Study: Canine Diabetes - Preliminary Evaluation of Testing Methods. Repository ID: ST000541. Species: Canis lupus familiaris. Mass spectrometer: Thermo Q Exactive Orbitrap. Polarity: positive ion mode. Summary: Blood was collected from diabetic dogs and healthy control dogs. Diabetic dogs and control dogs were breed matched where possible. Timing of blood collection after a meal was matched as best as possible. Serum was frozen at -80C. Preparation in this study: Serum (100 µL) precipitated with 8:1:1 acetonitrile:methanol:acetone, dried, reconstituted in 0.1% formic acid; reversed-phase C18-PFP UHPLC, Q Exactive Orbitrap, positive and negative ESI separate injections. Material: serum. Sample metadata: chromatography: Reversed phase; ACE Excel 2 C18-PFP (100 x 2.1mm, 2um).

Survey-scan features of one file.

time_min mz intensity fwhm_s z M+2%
16.56 111.5216 4.7e6 1 - -
16.58 808.5815 1.9e6 122 - -
16.59 111.5217 4.9e6 2 - -
16.61 111.5217 5.0e6 1 - -
16.63 111.5217 5.1e6 23 - -
16.67 807.5710 3.3e6 36 - -
16.68 91.5044 2.3e6 232 - -
16.69 806.5674 6.2e6 39 - -
16.84 338.3405 2.8e6 5 1 -
16.86 144.9818 5.7e6 52 - -
16.88 247.1658 1.6e6 100 1 -
16.89 133.5296 1.6e6 30 - -
16.89 131.5333 2.8e7 37 - -
16.89 132.5309 1.1e7 37 - -
16.90 105.0422 3.5e6 20 1 -
16.90 132.0352 3.0e6 36 - -
16.90 146.9800 2.6e6 51 1 -
16.90 226.0114 2.0e6 30 - -
16.91 184.9851 5.5e6 141 - -
16.91 186.9805 2.2e6 141 - -
16.93 109.5217 2.7e6 6 - -
16.97 101.0709 8.1e6 26 - -
16.97 784.5822 1.8e6 21 1 13
16.98 804.5518 2.3e6 8 - -
16.98 759.5709 1.8e6 18 - -
17.00 758.5672 3.9e6 18 - -
17.01 109.0758 1.5e6 3 - -
17.02 113.0707 3.9e7 3 - -
17.02 140.0815 1.2e7 4 - -
17.02 122.0711 2.1e6 6 - -
17.02 96.0681 1.8e6 5 - -
17.02 95.0602 2.2e6 6 - -
17.03 197.1027 1.9e6 6 1 -
17.03 98.0712 1.7e6 5 - -
17.03 192.1000 1.6e6 4 1 -
17.04 96.0555 1.5e6 6 - -
17.05 125.0706 9.8e6 5 1 1
17.05 99.0551 2.6e7 4 1 1
17.05 124.0867 3.8e7 4 1 -
17.05 163.0973 2.8e6 7 - -
